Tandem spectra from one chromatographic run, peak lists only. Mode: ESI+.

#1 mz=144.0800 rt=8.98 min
strong (>30%): 127.0226 112.0873
medium (5-30%): 99.0733 126.0726 116.1512 117.0509 101.0085
weak (<5%): 88.1082 113.0470 85.0571 129.1143

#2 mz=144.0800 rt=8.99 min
strong (>30%): 127.0912 99.0310
medium (5-30%): 117.1140 101.0961
weak (<5%): 111.1397 85.0957 109.0833 115.0362 85.9515 102.1403 99.9742 129.0987 118.1004

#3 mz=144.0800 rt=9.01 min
strong (>30%): 127.0341 112.0622
medium (5-30%): 99.1102 84.0886 98.0993 126.0727 101.0691 111.1003 117.1029
weak (<5%): 129.9143 102.0552 115.1204 70.0049 112.9734 100.1221 67.0659 108.9890 136.1638

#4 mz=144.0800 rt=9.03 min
strong (>30%): 127.0568
medium (5-30%): 99.0922 112.0624 126.1419 116.1535 102.0917
weak (<5%): 117.0874 100.9916 111.0143 85.1016 115.0376 109.1362 128.0219 100.0590

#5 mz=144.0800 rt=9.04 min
strong (>30%): 127.0674 112.1174
medium (5-30%): 99.0775 84.1041 126.0874 116.1245
weak (<5%): 85.0730 101.0403 117.1037 128.1533 115.1026 100.0769

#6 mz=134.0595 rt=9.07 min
strong (>30%): 107.0444
medium (5-30%): 106.0893 102.0374 117.0250 88.0817 105.0510 116.0650 93.1305 89.0399
weak (<5%): 89.9683 125.0404 91.0500 119.1019 103.0356 121.0885

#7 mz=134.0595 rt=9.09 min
strong (>30%): 107.0690
medium (5-30%): 106.0968 117.0510 102.0539 88.0535 125.1187 89.0314 90.0124 116.0942
weak (<5%): 93.1165 101.0935 78.9911

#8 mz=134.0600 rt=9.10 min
strong (>30%): 107.0683
medium (5-30%): 106.1388 102.1412 117.0386 88.0855 89.0612 103.0424 90.0285 125.0335
weak (<5%): 91.0223 116.0460 93.0746 108.0054 118.9205 101.1130

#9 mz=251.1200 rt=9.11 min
strong (>30%): 223.0029
medium (5-30%): 218.9924 233.1481 204.9657 207.0421 191.0195
weak (<5%): 209.1261 237.0959 206.1394 167.1675 221.0477

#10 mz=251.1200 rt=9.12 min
strong (>30%): 222.9992
medium (5-30%): 218.9523 233.1245 204.9530 191.0675
weak (<5%): 206.9889 237.0764 209.0103 206.1187 175.0630 179.0562 193.1751 223.9897 220.2376 195.1458 189.1197

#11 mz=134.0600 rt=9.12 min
strong (>30%): 107.0630
medium (5-30%): 106.1011 102.1263 117.0226 88.0805 105.1004 116.0930 90.0349 88.9937
weak (<5%): 90.9950 103.0390 119.0869 79.0673 101.1064 87.0812 121.0760

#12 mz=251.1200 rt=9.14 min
strong (>30%): 223.0023
medium (5-30%): 218.9879 233.1064 205.0118 207.0150
weak (<5%): 191.0478 193.2499 206.1072 221.1623 237.1193 209.0477 215.1500 167.1080 208.2365 165.0903

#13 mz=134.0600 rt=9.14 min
strong (>30%): 107.0435
medium (5-30%): 106.0862 102.0380 117.0570 88.0538 89.0496 105.1254 90.0630 91.0587 116.0620 103.0909
weak (<5%): 124.8859 101.0511 74.0406 120.1258 121.0309

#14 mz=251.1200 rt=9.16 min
strong (>30%): 223.0260
medium (5-30%): 219.0067 233.1634 205.1084 191.1125
weak (<5%): 206.9888 208.8578 237.0336 174.9867 195.1055 193.1802 206.1901 221.0984

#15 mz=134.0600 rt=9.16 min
strong (>30%): 107.0410
medium (5-30%): 102.0805 117.0586 88.0843 106.1173 105.1266 89.0116 90.0613 116.1530 91.1266 103.0933
weak (<5%): 125.0897 119.0202 93.1220 101.1314 121.0637

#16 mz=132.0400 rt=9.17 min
strong (>30%): 86.1212 88.9708
medium (5-30%): 88.0794 100.0509 104.1372 105.1410
weak (<5%): 87.0255 90.0544 101.0440 102.0878

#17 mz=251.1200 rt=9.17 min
strong (>30%): 223.0378
medium (5-30%): 219.0415 233.1486 205.0195 191.1083
weak (<5%): 209.0545 207.0451 237.1017 206.2476 215.2401 179.1348 175.1073 221.1733 167.1091

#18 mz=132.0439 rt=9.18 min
strong (>30%): 86.1047 89.0110
medium (5-30%): 88.0788 100.0413 105.1350 104.1347
weak (<5%): 87.0368 114.1359 118.9652 75.0896

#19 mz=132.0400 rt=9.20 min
strong (>30%): 88.9989 86.0760
medium (5-30%): 88.1024 99.9751 105.0745
weak (<5%): 87.0795 114.0260 90.0191 102.0023

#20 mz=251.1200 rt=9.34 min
strong (>30%): 222.9663
medium (5-30%): 204.9930 218.9536 233.0655 147.0837 207.0070
weak (<5%): 190.9905 209.0597 237.0475 217.0785 177.0186 206.1255 215.1935 220.9131 178.9285 164.0487 120.1419 193.1207 189.0112

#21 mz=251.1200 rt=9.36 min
strong (>30%): 222.9860
medium (5-30%): 218.9568 204.9743 233.0825 147.0585 207.0305
weak (<5%): 190.9886 217.0809 209.0010 236.9271 206.0511 177.1108 163.9857 174.9453 195.0642 189.0207 120.0522 234.1394 215.2235 178.9878

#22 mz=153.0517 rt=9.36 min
strong (>30%): 121.0436 135.0524 125.0519
medium (5-30%): 111.0647 107.0709 93.0926 139.1236 109.1029 136.0078
weak (<5%): 95.0168 123.0758 112.1170 81.0964

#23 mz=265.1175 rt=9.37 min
strong (>30%): 247.2686
medium (5-30%): 147.0973 219.1476 136.1102
weak (<5%): 220.1682 223.0931 237.0677

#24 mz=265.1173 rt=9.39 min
strong (>30%): 247.2036
medium (5-30%): 147.1222 219.1215 136.1389
weak (<5%): 223.0866 220.1232 237.0813

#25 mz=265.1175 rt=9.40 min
strong (>30%): 247.2190
medium (5-30%): 147.1310 219.1370 136.1530
weak (<5%): 223.1133 220.1416 237.0596 233.1867

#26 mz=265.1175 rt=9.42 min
strong (>30%): 247.2554
medium (5-30%): 147.1624 219.1823 136.1588
weak (<5%): 223.1331 237.1141 220.1792

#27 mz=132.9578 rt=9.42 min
strong (>30%): 88.9855 101.0486
medium (5-30%): 105.0835 87.0667 88.0662
weak (<5%): 90.0667 91.0493 102.0835 116.1108 119.0170 97.1171 103.1229 104.1274 73.0627

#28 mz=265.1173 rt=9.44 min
strong (>30%): 247.1513
medium (5-30%): 147.1256 219.1594 136.1384
weak (<5%): 223.0487 237.0641 220.1312 221.1425 233.1282

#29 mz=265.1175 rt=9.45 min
strong (>30%): 247.3129
medium (5-30%): 129.1738 147.1074 219.1332 136.1425
weak (<5%): 223.0898 237.0343 220.1389 246.2794 221.1255 233.0322

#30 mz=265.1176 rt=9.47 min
strong (>30%): 248.3128
medium (5-30%): 247.2000 129.1727
weak (<5%): 147.1030 219.1524 136.0775 84.1086 237.0374 223.0645

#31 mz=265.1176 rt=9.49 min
strong (>30%): 247.1710
medium (5-30%): 129.1690 147.1350 219.1258 136.0920
weak (<5%): 84.1136 237.0292 223.0734 220.1166 233.1886 221.0990 205.0409 249.0114

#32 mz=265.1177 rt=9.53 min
strong (>30%): 130.1007 247.2043
medium (5-30%): 129.1590 147.0919 219.0971
weak (<5%): 223.0610 237.0158 136.0982 84.1184 220.1685 233.1005 205.0075

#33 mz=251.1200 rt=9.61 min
strong (>30%): 223.0247
medium (5-30%): 219.0421 233.1229 204.9906 191.0169 207.0279
weak (<5%): 209.1190 237.0161 215.1981

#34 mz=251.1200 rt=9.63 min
strong (>30%): 223.0526
medium (5-30%): 219.0325 233.1465 205.0107 207.0561
weak (<5%): 190.9763 209.0864 237.0851 215.2034 208.1313

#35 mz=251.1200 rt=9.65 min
strong (>30%): 223.0353
medium (5-30%): 219.0465 233.1577 190.9536
weak (<5%): 204.9760 207.0707 209.0408 237.0783 215.1291

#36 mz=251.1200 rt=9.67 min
strong (>30%): 223.0132
medium (5-30%): 219.0037 233.1351 205.1072 207.0254
weak (<5%): 209.0414 191.0093 237.0636 215.1765 206.2224

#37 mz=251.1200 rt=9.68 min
strong (>30%): 223.0479
medium (5-30%): 219.0227 233.1691 205.0240 191.0548
weak (<5%): 207.0738 209.0909 237.0829 215.1945

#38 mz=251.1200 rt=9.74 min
strong (>30%): 223.0287
medium (5-30%): 219.0131 233.1644 205.0077
weak (<5%): 207.0343 191.0093 209.0179 237.0747 175.0907

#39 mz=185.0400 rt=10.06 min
strong (>30%): 139.0785 167.0372
medium (5-30%): 125.0932
weak (<5%): 143.0636 123.1352 153.0791

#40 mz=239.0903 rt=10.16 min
strong (>30%): 179.0901 221.0862 193.0968
weak (<5%): 131.1477 207.0762

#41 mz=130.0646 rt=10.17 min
strong (>30%): 84.1055
medium (5-30%): 103.0436 87.0619 101.0763
weak (<5%): 99.1317 111.0670 72.0891 100.0630 117.1567 108.1021

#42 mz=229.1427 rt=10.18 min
strong (>30%): 211.1352 147.0821 129.1038
medium (5-30%): 193.1543 197.0633 111.0959
weak (<5%): 201.0276 185.0336 141.1558 187.1861 186.0648 202.0841 212.2065 199.0422 183.1425 169.1575 155.0465 173.1578

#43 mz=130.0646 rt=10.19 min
strong (>30%): 84.0876 102.1302
medium (5-30%): 87.0809 86.0315 101.1315
weak (<5%): 97.0966 59.0526

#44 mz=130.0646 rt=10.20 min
strong (>30%): 86.9885 113.1336 86.0802 103.1265 98.1334
medium (5-30%): 99.1075 101.0801 85.0732 71.0777 100.0317 114.9987 95.1278 105.1196 119.0182
weak (<5%): 109.1146 121.1415 111.0139 56.8972 88.9543 97.1073 69.0781 81.9045

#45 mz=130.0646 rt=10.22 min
strong (>30%): 84.0468 74.0916
medium (5-30%): 87.0716 102.0874 88.0804 103.0312 99.0907
weak (<5%): 101.1343 111.1320 89.0625 109.1230

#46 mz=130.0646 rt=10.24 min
strong (>30%): 84.0838 74.0897 87.0695 102.1276
medium (5-30%): 112.0818 88.1254 99.1070 113.0942 86.0841 85.1218
weak (<5%): 70.0619 114.0287 100.1380 71.0740

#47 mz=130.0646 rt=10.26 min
strong (>30%): 84.0694 102.1071 74.0483
medium (5-30%): 86.9912 112.0685 103.1209 113.1520 99.1182 98.0993 86.0988 85.0838
weak (<5%): 101.0337 117.0980 99.9857 75.0622 115.0763

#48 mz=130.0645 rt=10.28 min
strong (>30%): 84.0700 102.0616
medium (5-30%): 86.9956 103.0628 113.1030 112.1373 86.0979 99.1260
weak (<5%): 58.0864 114.1244 101.1026 97.0678 121.0338 99.9402

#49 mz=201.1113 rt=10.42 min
strong (>30%): 183.0596 129.0530
medium (5-30%): 111.0564 173.0800 146.9554 169.0948 101.0859
weak (<5%): 159.0192 171.1022 184.1021 165.1767 145.0826 155.0436 174.1159 114.1170 157.1441 131.1610 105.1024 186.1622 143.0537

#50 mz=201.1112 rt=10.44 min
strong (>30%): 183.0589 129.0298
medium (5-30%): 111.0756 173.0303 169.1002 147.0683
weak (<5%): 159.0818 101.1135 155.1571 165.1641 157.0748 145.0373 184.0266 174.0902 170.9997 114.0963 158.1305 131.1086 172.0081 153.1233 140.8859

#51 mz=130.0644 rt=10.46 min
strong (>30%): 84.0837
medium (5-30%): 87.0193 88.0725 112.1136 113.0552 86.0636 85.0938 99.1093
weak (<5%): 70.1041 103.1337 101.0451 100.1188 95.1217 111.0935 121.0685 115.0980 123.1609

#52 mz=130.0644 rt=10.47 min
strong (>30%): 84.0505 102.1302
medium (5-30%): 86.9895 112.1207 86.0879 103.1165 99.1145
weak (<5%): 85.0902 58.0766 109.0446 72.1038 111.1318 100.1114 94.1288

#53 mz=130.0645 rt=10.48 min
strong (>30%): 102.1097 113.0566 87.0430 88.1053
medium (5-30%): 103.1249 85.1011 86.0295 98.0484 114.1532 57.0264 111.1400 71.0775
weak (<5%): 114.9441 83.0789 97.0128 82.0684

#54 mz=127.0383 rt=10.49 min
strong (>30%): 85.0231 109.0591
medium (5-30%): 99.0452 95.0305
weak (<5%): 59.0809 82.1002

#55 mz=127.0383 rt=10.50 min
strong (>30%): 85.0687 109.0865 99.0679
medium (5-30%): 95.0746
weak (<5%): 71.0827 59.0409 100.1271 81.1135

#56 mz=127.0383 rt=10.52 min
strong (>30%): 85.0160 109.0332 99.0754
medium (5-30%): 95.0222
weak (<5%): 71.0694 100.1336 59.0393

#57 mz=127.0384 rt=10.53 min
strong (>30%): 85.0088 109.0429 99.0612
medium (5-30%): 95.0293
weak (<5%): 71.0867 81.1169 100.0890 57.0579 82.0935 83.1098 110.1194

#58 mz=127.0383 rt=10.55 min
strong (>30%): 85.0121 109.0360 99.0789
medium (5-30%): 95.0043
weak (<5%): 71.0366 81.0732 83.1046 69.0570 98.0070

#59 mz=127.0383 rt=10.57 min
strong (>30%): 85.0563 109.0854 99.0664
medium (5-30%): 95.0548
weak (<5%): 71.0983 100.1074

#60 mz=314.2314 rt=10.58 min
strong (>30%): 255.2130
medium (5-30%): 153.1076 135.1349
weak (<5%): 171.1641 144.1079 157.0633 107.1175 296.2801

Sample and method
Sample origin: Homo sapiens
Instrument: LTQ Orbitrap Velos (Thermo Scientific)
Preparation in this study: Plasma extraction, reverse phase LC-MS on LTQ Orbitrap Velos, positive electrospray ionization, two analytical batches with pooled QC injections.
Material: maternal plasma
Title: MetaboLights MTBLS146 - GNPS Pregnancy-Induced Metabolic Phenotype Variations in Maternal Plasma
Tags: Homo sapiens
